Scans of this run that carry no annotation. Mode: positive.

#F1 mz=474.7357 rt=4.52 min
Mid (4-15%): m/z 158.0956; 239.1122; 300.8618; 317.1779; 319.8770; 338.6906; 345.6802; 346.1888; 347.1611; 360.6578; 368.1670; 369.6540; 377.9203; 393.2608; 394.4220; 395.6918; 396.2026; 405.8352; 409.1772; 413.2636; 414.8009; 419.1926; 420.1901; 424.2005
High (15-50%): m/z 346.6623; 418.1935; 418.6953
Top (above 50% of base peak): m/z 474.7351

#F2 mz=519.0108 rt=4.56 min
High (15-50%): m/z 120.0793; 171.1127; 199.1828; 203.0721; 302.1577; 326.9168; 357.3491; 357.8723; 380.8727; 395.4810; 401.8159; 408.9283; 410.2091; 412.3482; 421.4749; 430.8710; 442.4948; 451.8248; 451.9961; 452.4977; 466.8899; 498.4919; 499.0143; 502.3631; 508.0128
Top (above 50% of base peak): m/z 451.4989; 499.7526; 507.5136

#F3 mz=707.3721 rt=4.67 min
High (15-50%): m/z 132.9903; 135.0107; 144.1250; 166.0891; 201.1256; 203.1345; 231.1082; 261.1324; 292.1371; 330.1598; 346.1480; 346.6888; 362.1809; 409.2382; 500.2376; 500.8699; 536.7947; 538.8347; 542.7733; 562.1055; 571.3347; 593.3151; 606.2408; 611.7906; 645.3833; 650.5201; 674.3118
Top (above 50% of base peak): m/z 229.1549

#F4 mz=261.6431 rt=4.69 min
High (15-50%): m/z 97.9585; 124.9741; 133.9840; 134.9413; 134.9783; 140.0518; 146.1125; 156.9865; 159.1182; 167.0086; 198.9441; 198.9694; 200.9285; 202.9077; 211.9330; 214.9540; 216.1725; 218.9356; 219.9401; 220.9625; 226.9668; 227.9543; 237.9531; 238.9404; 242.9032; 244.9578; 254.9647
Top (above 50% of base peak): m/z 236.9537

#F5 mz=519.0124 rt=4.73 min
High (15-50%): m/z 132.0990; 168.9820; 387.2534; 389.7719; 390.1059; 394.9677; 395.4849; 406.8944; 410.4752; 426.8714; 427.9717; 432.8231; 439.8237; 442.5366; 442.9973; 445.2495; 474.8837; 489.4840; 498.9876; 506.1798; 508.0038; 509.3279
Top (above 50% of base peak): m/z 349.9947; 424.4807; 442.4932; 451.4947; 498.5097; 507.5051

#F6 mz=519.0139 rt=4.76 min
High (15-50%): m/z 120.0837; 158.0956; 278.8984; 287.1312; 315.1923; 394.1770; 395.4820; 396.0046; 400.2616; 400.8829; 406.8703; 408.3570; 413.4239; 427.3389; 431.8423; 432.8394; 442.4823; 460.8419; 463.4303; 470.8589; 474.8100; 475.2047; 477.1286; 480.4916; 498.8054; 507.5008
Top (above 50% of base peak): m/z 451.4993; 498.5125

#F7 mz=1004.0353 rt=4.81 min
Low (below 4%): m/z 857.0889
Mid (4-15%): m/z 179.0385; 386.2241; 441.2690; 485.3451; 500.2599; 645.2974; 650.4237; 826.7214; 841.6317; 847.6876; 854.6959; 854.7540; 860.4657; 862.1187; 880.7125; 880.7598; 892.6537; 903.5922; 922.6620; 927.6318; 931.5820; 945.0097; 946.0707; 948.5147
High (15-50%): m/z 809.3492; 943.8071
Top (above 50% of base peak): m/z 943.9993

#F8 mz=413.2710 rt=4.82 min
High (15-50%): m/z 160.9889; 195.9714; 236.1364; 246.8928; 271.0966; 271.1523; 275.9016; 285.0844; 302.8826; 313.0230; 313.2061; 314.8520; 315.8852; 321.8842; 323.9190; 326.8880; 327.8963; 330.8364; 334.9286; 336.8508; 362.3855; 368.8891; 369.8836; 388.8804
Top (above 50% of base peak): m/z 328.2243; 332.8627; 352.8755; 370.8875

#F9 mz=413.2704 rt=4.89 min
High (15-50%): m/z 152.9605; 335.8142; 390.9043
Top (above 50% of base peak): m/z 119.0869; 141.9614; 145.0152; 183.0660; 191.0711; 273.0828; 273.8496; 284.8997; 295.2032; 297.1075; 298.9008; 314.8683; 316.8506; 320.8780; 331.4013; 334.8725; 335.8543; 352.8800; 359.8856; 369.8828; 370.1324; 370.8904; 375.1961; 388.8960; 392.3694

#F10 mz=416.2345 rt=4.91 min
High (15-50%): m/z 143.1185; 172.0773; 327.2299; 339.6582; 346.2147; 356.0862; 365.3999; 404.7134; 407.8705
Top (above 50% of base peak): m/z 140.1532; 161.1380; 284.8795; 288.3330; 294.8648; 306.8980; 313.3752; 317.6775; 322.8704; 329.9067; 338.9088; 358.8481; 363.8764; 372.9084; 373.3672; 380.1855; 384.1890; 389.8661; 414.2803

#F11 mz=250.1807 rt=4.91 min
Mid (4-15%): m/z 194.9085
High (15-50%): m/z 146.9123; 149.0598; 163.9722; 173.9254; 176.9356; 178.9160; 180.9369; 187.1084; 198.9223; 199.9560; 200.9560; 205.0480; 205.9210; 212.9222; 216.9469; 234.9459; 235.0459; 236.8832; 238.1162
Top (above 50% of base peak): m/z 134.9452; 144.9337; 151.9775; 152.9531; 158.9318; 182.9341; 186.0346; 217.0776

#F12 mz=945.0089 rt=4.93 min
High (15-50%): m/z 331.1224; 500.2955; 716.6624; 723.7338; 838.7704
Top (above 50% of base peak): m/z 135.0038; 170.1404; 201.1256; 228.1406; 345.2045; 377.1918; 409.1819; 441.2063; 460.2525; 487.2103; 563.3708; 603.7247; 679.4482; 749.0892; 767.5305; 778.9084; 788.5582; 795.7055; 806.4304; 808.6643; 848.0875; 899.1229; 942.9697

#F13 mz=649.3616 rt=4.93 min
High (15-50%): m/z 132.1104; 136.0719; 159.0780; 171.1205; 207.1165; 215.1408; 229.1247; 270.8739; 283.2225; 332.6924; 360.2292; 368.9273; 413.2661; 484.2583; 497.7791; 508.8609; 515.2920; 530.0654; 548.3235; 556.2370; 564.7983; 599.6874
Top (above 50% of base peak): m/z 217.1393; 245.1364; 474.4545; 498.0989; 547.2522; 646.0179

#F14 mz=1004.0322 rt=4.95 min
Mid (4-15%): m/z 136.0742
High (15-50%): m/z 84.9100; 118.9740; 229.1578; 281.1564; 338.2805; 454.2478; 508.2685; 576.2736; 729.0815; 767.6794; 791.1647; 794.6785; 802.9076; 847.6760; 856.6636; 888.5734; 895.8735; 901.6071; 914.0918; 922.0093; 944.0992; 945.0120; 945.2078; 947.0074; 963.6281
Top (above 50% of base peak): m/z 215.1365; 944.0017

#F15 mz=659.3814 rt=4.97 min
Mid (4-15%): m/z 107.9680; 196.9589; 202.0920; 262.1989; 449.1130; 478.2552; 485.2791; 489.2610; 503.1307; 537.2974; 561.2471; 569.0916; 594.8383; 606.2800; 659.3815
High (15-50%): m/z 230.1568; 315.1701; 486.8282; 514.3934; 521.8362; 529.3234; 531.3090; 545.8285; 567.7725; 595.7949; 598.3585; 651.3580
Top (above 50% of base peak): m/z 229.1574

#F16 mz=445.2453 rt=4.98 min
High (15-50%): m/z 117.0703; 181.1002; 183.1466; 202.0864; 284.9870; 328.1739; 339.0643; 345.8926; 360.8603; 371.9073; 374.2291; 379.8506; 389.9094; 394.8925; 404.3412; 411.2093; 434.7132
Top (above 50% of base peak): m/z 229.1579; 321.0991; 331.8507; 344.8940; 376.3766; 386.2437; 387.7902; 424.7089; 428.2353; 439.2312; 439.7291

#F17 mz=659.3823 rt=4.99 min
Mid (4-15%): m/z 469.8489; 508.7846; 545.3264
High (15-50%): m/z 136.0626; 211.1428; 216.1403; 226.9518; 230.1622; 243.9434; 269.1570; 270.1505; 277.1861; 287.1726; 304.0912; 315.1731; 343.2401; 357.2137; 428.2465; 505.8798; 545.0291; 554.1221; 558.8216; 563.2574; 568.7972; 601.2919; 607.3193; 637.3995
Top (above 50% of base peak): m/z 229.1585

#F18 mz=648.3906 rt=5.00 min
Mid (4-15%): m/z 135.0038; 155.0376; 315.2206; 329.9645; 388.8922; 508.8116; 526.7989; 551.9318; 552.7597
High (15-50%): m/z 99.9998; 131.0694; 158.1581; 187.0812; 383.2183; 453.2304; 459.7659; 470.2723; 476.8504; 484.7840; 485.7924; 495.9514; 510.7797; 513.8113; 528.2662; 559.7111; 598.3509; 630.8194
Top (above 50% of base peak): m/z 229.1570

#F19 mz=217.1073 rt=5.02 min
High (15-50%): m/z 100.9934; 115.9783; 128.9883; 131.0010; 132.9054; 140.9625; 144.9433; 146.9147; 146.9992; 158.9712; 163.9773; 165.0085; 168.9587; 170.9695; 176.9784; 178.9560; 180.9315; 182.9045; 182.9368; 187.1230; 191.9405; 192.9629; 198.0077; 202.9700; 204.1115; 205.0223
Top (above 50% of base peak): m/z 199.9982; 200.9506

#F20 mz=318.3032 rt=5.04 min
High (15-50%): m/z 114.0941; 132.0994; 152.9556; 180.9529; 192.8855; 198.9610; 205.9152; 212.9164; 215.8946; 239.9426; 243.2476; 248.9472; 251.1104; 252.9050; 258.9061; 263.1311; 266.9153; 269.9181; 272.2645; 274.2746; 275.8986; 276.9144; 278.8967; 288.8875; 290.8885; 302.9644; 308.8959
Top (above 50% of base peak): m/z 150.1125

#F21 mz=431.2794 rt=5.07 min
High (15-50%): m/z 134.8419; 185.1291; 227.0658; 228.9379; 260.1116; 268.9905; 270.8771; 274.8913; 305.8533; 312.9151; 313.2167; 313.9145; 316.8941; 317.8549; 318.8776; 328.8953; 330.9305; 334.8594; 347.8274; 350.8814; 353.8851; 356.0411; 368.0677; 370.8961; 392.3654; 398.3447; 413.2742
Top (above 50% of base peak): m/z 431.2849

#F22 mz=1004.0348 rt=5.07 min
Mid (4-15%): m/z 688.2958; 931.1387; 945.8381
High (15-50%): m/z 204.0830; 234.1071; 242.1563; 249.1621; 265.1170; 333.1971; 401.2051; 403.1895; 723.4929; 757.2108; 794.6897; 800.6929; 819.4758; 833.3784; 838.1884; 842.7406; 845.6087; 850.9704; 870.6889; 944.4247; 945.0002; 945.0579; 946.0200; 1000.9012
Top (above 50% of base peak): m/z 944.0139

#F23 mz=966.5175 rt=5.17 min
High (15-50%): m/z 347.1819; 375.1768; 853.6954; 858.6627; 910.6713; 953.4736
Top (above 50% of base peak): m/z 135.0546; 136.0765; 155.0772; 187.1519; 207.1165; 230.1169; 300.1960; 332.1263; 423.2050; 519.0078; 700.2097; 776.1282; 796.6882; 799.4657; 824.6170; 840.1312; 879.6321; 893.5935; 896.0582; 911.5964; 963.0104; 966.5209

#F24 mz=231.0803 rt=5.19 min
High (15-50%): m/z 113.0262; 121.0639; 125.0720; 133.9813; 140.9153; 158.9316; 182.9287; 185.9418; 196.9114; 203.0069; 214.9249; 217.9582; 223.9188
Top (above 50% of base peak): m/z 93.0710; 99.9879; 106.9633; 130.0461; 141.0546; 144.0773; 158.0680; 161.9575; 170.9631; 178.9293; 188.1552; 194.9107; 212.9204; 215.0766; 218.9141

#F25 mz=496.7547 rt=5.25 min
High (15-50%): m/z 148.1185; 175.1506; 199.1491; 256.0607; 265.0522; 308.1373; 399.3582; 403.2073; 410.8220; 410.8785; 412.2098; 414.8576; 416.8828; 422.1780; 422.5134; 435.8592; 452.0702; 453.2261; 467.2297; 467.3244; 476.4898; 480.0544; 481.3459; 485.7517; 495.0300
Top (above 50% of base peak): m/z 451.0771; 477.2456; 485.2448

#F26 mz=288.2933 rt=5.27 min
High (15-50%): m/z 103.0923; 114.9577; 132.8916; 134.9460; 136.9252; 170.9929; 173.1074; 173.9359; 176.9198; 184.9558; 198.9273; 204.9169; 210.9672; 218.9289; 231.9470; 234.9544; 235.9591; 237.9381; 250.9465; 251.1735; 252.9459; 254.9124; 258.9926; 262.9413; 264.9151; 268.0903
Top (above 50% of base peak): m/z 106.0891; 288.2930

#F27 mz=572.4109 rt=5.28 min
High (15-50%): m/z 107.9653; 130.1105; 171.1127; 171.9259; 186.1269; 188.1470; 288.1742; 291.0666; 320.6606; 362.1241; 374.1444; 382.8717; 427.4861; 428.3300; 435.3483; 438.3182; 438.8267; 439.8237; 440.1577; 459.8342; 465.3453; 473.7958; 476.2943; 478.8299; 483.3618; 485.3806; 516.0106
Top (above 50% of base peak): m/z 129.1050

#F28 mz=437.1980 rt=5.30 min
High (15-50%): m/z 104.0584; 215.0182; 262.9342; 276.1136; 280.9062; 286.8736; 297.8970; 300.8964; 303.1202; 314.6696; 317.8691; 320.8944; 322.8418; 326.8736; 329.8778; 332.4056; 337.3916; 339.8967; 344.4099; 347.8571; 349.0571; 358.8716; 372.8406; 387.3748; 388.7941; 396.9002; 397.8455
Top (above 50% of base peak): m/z 437.1982

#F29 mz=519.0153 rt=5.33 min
High (15-50%): m/z 95.0106; 135.0038; 214.2601; 224.0410; 259.1367; 291.1311; 295.2408; 326.4060; 390.8925; 404.3492; 407.0309; 425.8212; 452.2522; 453.1965; 459.2071; 460.4831; 498.4963; 501.8191; 508.0038; 510.0244; 516.3361
Top (above 50% of base peak): m/z 424.4793; 431.3255; 433.4892; 451.4976; 459.0919; 480.4905; 507.5076

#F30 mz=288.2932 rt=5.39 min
High (15-50%): m/z 88.0805; 102.0915; 106.0852; 111.1195; 129.1081; 133.1004; 136.0046; 143.0519; 149.1327; 154.9509; 158.0630; 174.0697; 175.0795; 176.0684; 184.8963; 194.9085; 208.1029; 208.8702; 221.9280; 225.9096; 230.9292; 244.2658; 244.9346; 262.9309; 264.9420; 271.2837
Top (above 50% of base peak): m/z 270.2831; 288.2904

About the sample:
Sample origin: Homo sapiens
Mass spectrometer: maXis
Method: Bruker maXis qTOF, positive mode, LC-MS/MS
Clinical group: cystic fibrosis
Extract: ethyl acetate then methanol
Material: sputum
Project: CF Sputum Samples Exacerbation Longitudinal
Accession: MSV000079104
